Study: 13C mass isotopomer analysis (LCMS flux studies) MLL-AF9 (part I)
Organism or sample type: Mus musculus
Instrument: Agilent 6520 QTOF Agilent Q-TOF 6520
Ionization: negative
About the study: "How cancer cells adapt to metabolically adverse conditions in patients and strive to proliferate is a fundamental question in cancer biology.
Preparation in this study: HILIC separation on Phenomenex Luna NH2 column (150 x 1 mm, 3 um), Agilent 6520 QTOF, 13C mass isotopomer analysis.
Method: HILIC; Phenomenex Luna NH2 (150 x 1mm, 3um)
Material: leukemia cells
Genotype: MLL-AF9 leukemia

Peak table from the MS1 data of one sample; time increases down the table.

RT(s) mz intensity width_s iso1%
1655 621.115 3.7e3 14 43
1655 271.156 3.4e3 32 -
1655 658.095 3.0e3 17 -
1655 646.452 2.9e3 62 -
1655 257.923 2.8e3 100 -
1655 609.055 2.7e3 18 51
1655 329.091 1.8e3 48 -
1655 889.565 1.6e3 6 -
1655 653.483 1.6e3 118 -
1656 311.167 5.5e3 196 -
1656 619.432 4.1e3 56 39
1656 331.102 2.0e3 18 -
1656 689.490 1.8e3 68 -
1656 422.105 1.4e3 39 -
1657 713.061 3.8e3 15 62
1657 400.052 2.1e3 130 -
1657 332.914 1.7e3 53 -
1657 405.031 1.6e3 14 -
1657 866.558 1.6e3 20 59
1657 997.013 1.2e3 109 -
1658 619.128 2.5e3 24 -
1658 846.488 1.7e3 40 -
1658 731.093 1.4e3 16 -
1658 502.252 1.3e3 30 -
1658 489.270 1.3e3 30 -
1659 836.544 3.2e3 86 -
1659 273.152 1.7e3 15 -
1659 503.267 1.7e3 62 -
1659 461.034 1.5e3 26 -
1659 845.489 1.4e3 35 -
1660 663.462 1.3e3 27 -
1660 276.047 1.2e3 18 -
1661 580.086 5.0e3 11 -
1661 211.078 2.6e3 26 -
1661 725.456 2.4e3 8 54
1661 979.519 2.0e3 17 -
1661 276.931 1.7e3 16 -
1661 513.289 1.6e3 31 -
1661 695.461 1.5e3 40 -
1661 778.550 1.3e3 24 -
1662 844.490 2.7e3 42 -
1662 347.086 1.5e3 15 -
1662 848.635 1.5e3 27 -
1662 227.200 1.4e3 39 -
1662 483.147 1.4e3 14 -
1662 849.643 1.3e3 20 -
1662 1162.084 1.2e3 17 105
1663 613.158 5.0e3 12 48
1663 860.459 1.8e3 49 -
1663 463.275 1.4e3 17 -
1663 790.539 1.3e3 7 -
1664 914.579 1.7e3 14 -
1665 959.519 2.0e3 24 -
1665 482.173 1.9e3 12 -
1665 265.147 1.4e3 40 -
1665 661.506 1.4e3 24 -
1665 980.525 1.3e3 22 -
1666 343.086 1.9e3 18 -
1667 789.536 4.6e3 42 -
1667 751.460 1.6e3 43 -
1668 330.916 2.9e3 6 -
1668 620.129 1.3e3 25 -
1668 276.929 1.2e3 10 -
1669 482.753 1.7e3 46 -
1669 486.249 1.3e3 61 -
1669 271.097 1.2e3 9 -
1670 791.163 1.8e3 22 -
1670 470.749 1.6e3 13 -
1670 259.917 1.5e3 13 -
1670 585.106 1.5e3 16 55
1670 753.470 1.2e3 9 -
1671 958.515 2.5e3 26 111
1671 762.539 1.7e3 7 -
1672 763.171 3.2e3 14 61
1672 1141.082 1.3e3 24 111
1673 467.127 3.9e3 36 31
1673 738.506 1.8e3 82 -
1673 825.544 1.5e3 48 -
1674 725.468 2.1e3 12 -
1674 463.279 1.9e3 29 -
1674 248.043 1.6e3 46 -
1674 945.518 1.3e3 34 -
1674 674.126 1.2e3 39 -
1675 437.266 2.0e3 34 -
1676 749.519 3.1e3 18 -
1676 544.130 2.0e3 16 -
1676 407.154 1.6e3 51 -
1676 483.134 1.3e3 30 -
1676 365.258 1.2e3 19 -
1677 330.079 1.5e3 32 -
1677 297.150 1.3e3 47 -
1679 824.543 2.6e3 46 -
1679 673.124 2.1e3 45 -
1679 797.144 1.4e3 40 -
1680 788.079 1.8e3 19 -
1681 728.114 5.9e3 25 -
1681 504.095 1.7e3 50 -
1681 582.099 1.7e3 9 -
1681 562.256 1.2e3 25 -
1681 739.507 1.2e3 66 -
1682 741.169 6.0e3 19 63
1682 541.162 5.0e3 19 43
1682 688.492 2.6e3 83 -
1682 525.103 2.5e3 16 -
1682 529.079 2.5e3 23 47
1682 789.081 2.4e3 30 60
1682 261.055 2.0e3 244 -
1682 306.075 1.8e3 78 -
1682 256.235 1.3e3 81 -
1682 326.188 1.2e3 52 -
1683 719.172 5.7e3 37 65
1683 580.118 4.9e3 14 -
1683 791.174 2.8e3 15 -
1683 347.089 1.6e3 8 -
1683 852.138 1.4e3 37 -
1683 297.154 1.3e3 4 -
1684 543.136 5.7e3 19 48
1684 545.126 3.4e3 20 -
1684 561.258 2.3e3 20 -
1684 331.103 1.6e3 25 -
1684 853.136 1.3e3 53 57
1684 703.513 1.3e3 44 -
1684 753.472 1.2e3 15 -
1685 581.099 4.1e3 10 -
1685 793.180 2.9e3 62 64
1685 487.278 1.6e3 68 -
1686 289.064 1.9e3 9 -
1687 593.154 4.0e3 11 -
1687 667.163 1.5e3 24 -
1687 546.127 1.5e3 20 -
1687 742.526 1.4e3 12 -
1688 779.150 2.1e3 25 -
1688 821.576 2.1e3 27 -
1689 289.059 2.4e3 106 -
1689 765.533 1.4e3 70 -
1690 540.143 1.7e3 22 -
1690 297.150 1.2e3 26 -
1691 276.931 1.4e3 46 -
1691 792.181 1.4e3 16 -
1691 328.034 1.2e3 44 -
1692 764.542 2.7e3 193 -
1692 501.255 1.8e3 17 -
1692 504.100 1.4e3 16 -
1694 733.217 4.9e3 24 -
1694 594.155 1.9e3 25 -
1695 791.193 3.0e3 17 48
1695 467.134 1.6e3 9 -
1695 798.553 1.6e3 6 -
1695 195.032 1.3e3 52 -
1696 821.588 2.0e3 6 -
1697 593.161 5.6e3 13 -
1697 554.194 3.5e3 20 -
1697 555.193 2.2e3 18 -
1697 801.133 1.4e3 11 -
1698 800.543 3.0e3 45 56
1698 716.514 2.2e3 97 -
1699 775.533 3.6e3 40 -
1699 734.218 3.0e3 22 75
1699 814.551 2.6e3 55 -
1699 862.592 1.2e3 20 -
1700 913.579 6.0e3 57 -
1700 603.229 1.5e3 18 -
1700 660.503 1.3e3 53 -
1702 801.539 1.7e3 39 -
1702 501.259 1.3e3 29 -
1703 641.204 3.5e3 24 -
1703 740.185 2.9e3 22 -
1703 795.186 1.6e3 41 -
1703 776.544 1.3e3 11 -
1703 317.094 1.3e3 73 -
1704 463.142 4.0e3 27 40
1704 662.224 3.2e3 22 -
1704 815.190 1.7e3 22 68
1704 742.179 1.5e3 18 -
1704 543.103 1.3e3 40 -
1705 392.290 3.0e3 67 -
1705 312.171 1.3e3 82 -
1706 739.181 4.8e3 42 -
1706 583.199 1.5e3 29 -
1707 329.091 1.7e3 84 -
1707 817.183 1.2e3 30 -
1708 303.231 1.2e3 23 -
1709 910.140 2.3e3 38 -
1709 525.137 1.4e3 19 -
1710 331.105 1.8e3 16 -
1710 804.562 1.8e3 72 -
1710 208.933 1.7e3 75 -
1711 871.686 1.5e3 60 69
1712 914.583 3.6e3 60 -
1712 591.400 2.6e3 60 -
1712 798.547 2.0e3 49 -
1712 689.504 1.3e3 12 -
1713 741.525 5.1e3 92 -
1713 907.138 4.6e3 42 -
1713 423.091 2.2e3 51 -
1713 347.086 1.6e3 28 -
1713 248.041 1.3e3 9 -
1713 281.248 1.2e3 27 -
1714 888.575 3.9e3 57 -
1714 659.506 3.3e3 86 -
1714 347.089 1.5e3 29 -
1715 651.138 5.4e3 48 -
1715 909.139 4.2e3 36 -
1715 703.516 1.9e3 97 -
1715 801.135 1.4e3 31 66
1715 331.266 1.3e3 67 -
1716 861.223 3.7e3 23 68
1716 293.175 2.7e3 128 -
1716 650.474 2.3e3 103 -
1716 651.477 1.8e3 102 55
1716 931.491 1.5e3 36 89
1716 276.931 1.3e3 16 -
1717 908.140 3.4e3 34 -
1717 580.079 3.3e3 94 -
1717 330.079 1.8e3 148 -
1717 582.076 1.7e3 122 -
1717 605.453 1.6e3 87 -
1717 911.142 1.6e3 39 -
1717 823.578 1.4e3 37 -
1717 328.032 1.3e3 75 -
1717 577.123 1.3e3 56 -
1717 655.490 1.3e3 82 -
1718 370.242 5.8e3 36 26
1718 772.546 5.8e3 46 -
1718 634.486 2.5e3 104 -
1718 567.210 2.1e3 54 48
1718 653.121 2.0e3 23 -
1718 593.132 1.8e3 15 50
1718 297.152 1.6e3 93 -
1718 772.192 1.5e3 30 -
1718 572.480 1.4e3 44 -
1718 592.399 1.4e3 43 -
1718 771.538 1.3e3 77 -
1719 326.034 2.9e3 196 -
1719 807.235 1.3e3 38 70
1719 447.229 1.3e3 38 -
1719 227.200 1.3e3 46 -
1719 162.837 1.3e3 46 -
1720 650.137 5.0e3 86 -
1720 697.478 3.0e3 55 -
1720 271.156 2.5e3 76 -
1720 652.137 2.5e3 83 -
1720 312.907 1.8e3 86 -
1720 660.520 1.6e3 15 -
1720 265.147 1.4e3 43 -
1721 725.511 3.1e3 17 41
1722 773.549 2.8e3 46 -
1722 661.515 2.6e3 89 -
1722 617.151 2.3e3 22 49
1722 746.541 1.9e3 21 -
1722 660.504 1.5e3 8 -
1722 681.499 1.5e3 41 -
1723 674.485 5.9e3 107 -
1723 581.074 4.4e3 88 -
1723 913.243 3.5e3 66 82
1723 359.114 1.5e3 24 -
1723 691.488 1.4e3 51 -
1723 932.491 1.2e3 33 -
1724 259.919 1.8e3 38 -
1724 593.130 1.7e3 64 -
1724 742.531 1.7e3 95 -
1724 331.106 1.4e3 4 -
1724 493.238 1.4e3 30 -
1726 719.216 4.9e3 32 64
1726 830.446 1.5e3 20 -
1726 407.156 1.4e3 20 -
1726 862.606 1.3e3 14 -
1728 768.532 5.3e3 193 -
1728 667.178 1.8e3 32 -
1728 763.558 1.5e3 8 -
1728 723.190 1.3e3 16 69
1729 617.418 4.1e3 52 45
1729 347.084 1.4e3 31 -
1730 330.920 2.5e3 12 -
1730 722.198 2.4e3 26 -
1730 912.249 1.6e3 7 -
1730 388.128 1.5e3 9 -
1730 482.251 1.5e3 40 -
1731 274.051 2.2e3 109 -
1731 780.527 1.4e3 11 -
1732 660.524 1.5e3 19 -
1734 798.555 1.8e3 8 -
1734 331.101 1.7e3 21 -
1735 446.236 2.4e3 61 -
1735 525.137 1.3e3 18 -
1736 467.132 2.0e3 27 -
1736 871.689 1.5e3 100 -
1736 396.275 1.3e3 13 -
1737 417.320 4.4e3 22 -
1737 856.281 2.0e3 33 -
1737 823.584 1.5e3 21 -
1737 631.485 1.3e3 18 -
1738 673.249 3.4e3 29 49
1738 697.478 2.1e3 27 -
1738 681.505 1.2e3 17 -
1739 679.489 1.8e3 76 -
1739 674.248 1.5e3 13 -
1739 248.044 1.3e3 69 -
1740 762.562 3.5e3 36 -
1740 725.505 3.0e3 47 35
1740 714.189 2.5e3 60 -
1740 983.158 1.3e3 63 -
1741 834.287 1.3e3 21 -
1742 660.538 1.4e3 26 -
1742 418.324 1.3e3 20 -
1742 565.228 1.2e3 58 -
1743 395.274 5.3e3 21 24
1743 823.572 1.6e3 6 -
1743 635.491 1.3e3 26 -
1744 922.193 1.5e3 33 -
1744 366.264 1.5e3 32 -
1744 1045.215 1.5e3 38 -
1744 734.220 1.3e3 28 -
1745 1047.213 1.5e3 40 -
1748 772.201 2.5e3 55 -
1749 643.433 2.5e3 114 -
1749 753.476 1.3e3 7 -
1750 770.195 3.0e3 56 78
1750 678.481 1.8e3 109 -
1750 631.491 1.4e3 17 -
1751 1027.196 5.4e3 54 86
1751 763.562 2.2e3 103 -
1751 923.189 1.7e3 51 -
1751 359.119 1.6e3 9 -
1751 973.223 1.3e3 32 -
1752 467.131 1.7e3 28 -
1753 771.198 4.7e3 61 -
1753 921.191 1.9e3 57 -
1753 735.234 1.3e3 23 -
1754 466.136 2.7e3 26 -
1755 915.243 1.9e3 63 -
1755 867.576 1.7e3 54 -
1755 780.519 1.3e3 5 -
1756 971.228 4.7e3 46 -
1757 981.279 1.7e3 27 76
1757 525.138 1.3e3 51 -
1758 1029.195 4.8e3 52 61
1758 603.302 1.3e3 14 -
1759 972.227 2.0e3 40 -
1759 516.153 1.3e3 43 -
1760 657.563 1.7e3 10 -
1760 249.973 1.5e3 130 -
1762 769.193 4.6e3 62 -
1762 981.148 1.3e3 51 -
1764 762.559 3.9e3 73 -
1765 774.165 1.6e3 12 -
1766 561.316 1.3e3 41 -
1770 862.483 1.3e3 33 -
1771 846.514 2.3e3 24 -
1771 600.233 1.6e3 170 -
1773 466.123 2.2e3 13 -
1773 197.807 1.6e3 57 -
1774 737.209 2.4e3 45 73
1774 603.295 1.9e3 27 -
1774 519.262 1.7e3 8 -
1775 791.554 4.5e3 59 -
1775 783.245 4.0e3 45 66
1775 848.509 1.5e3 50 -
1775 766.545 1.2e3 13 -
1776 465.141 5.7e3 20 -
1777 792.568 2.6e3 112 -
1777 786.245 1.6e3 40 -
1778 441.260 2.7e3 19 -
1779 329.285 1.4e3 38 -
1780 561.315 1.8e3 13 -
1782 59.014 3.8e3 103 -
1782 366.265 2.0e3 34 -
1783 359.117 1.5e3 122 -
1783 565.226 1.5e3 46 -
1784 891.594 4.1e3 62 35
1786 773.151 2.5e3 9 -
1787 391.295 3.5e3 26 -
1787 467.140 1.3e3 19 -
1788 366.268 1.4e3 4 -
1788 631.499 1.3e3 22 -
1789 235.182 2.6e3 10 -
1789 660.540 1.3e3 16 -
1789 248.046 1.3e3 5 -
1790 1043.246 1.4e3 66 66
1792 769.535 2.5e3 189 -
1793 466.137 2.8e3 15 -
1796 401.048 2.4e3 160 -
1796 580.512 1.9e3 126 -
1796 679.481 1.3e3 17 -
1797 793.570 1.3e3 146 -
1798 331.100 1.3e3 27 -
1798 347.089 1.3e3 37 -
1800 441.252 2.9e3 7 -
1800 345.084 2.7e3 16 -
1800 171.137 1.6e3 148 -
1800 824.588 1.4e3 15 -
1801 577.498 5.9e3 140 -
1801 466.127 2.6e3 9 -
1801 1041.247 1.4e3 69 91
1802 846.612 2.6e3 14 -
1802 631.503 1.5e3 9 -
1803 680.570 1.4e3 32 -
1803 852.517 1.3e3 31 -
1804 578.504 3.3e3 145 -
1804 329.092 1.4e3 40 -
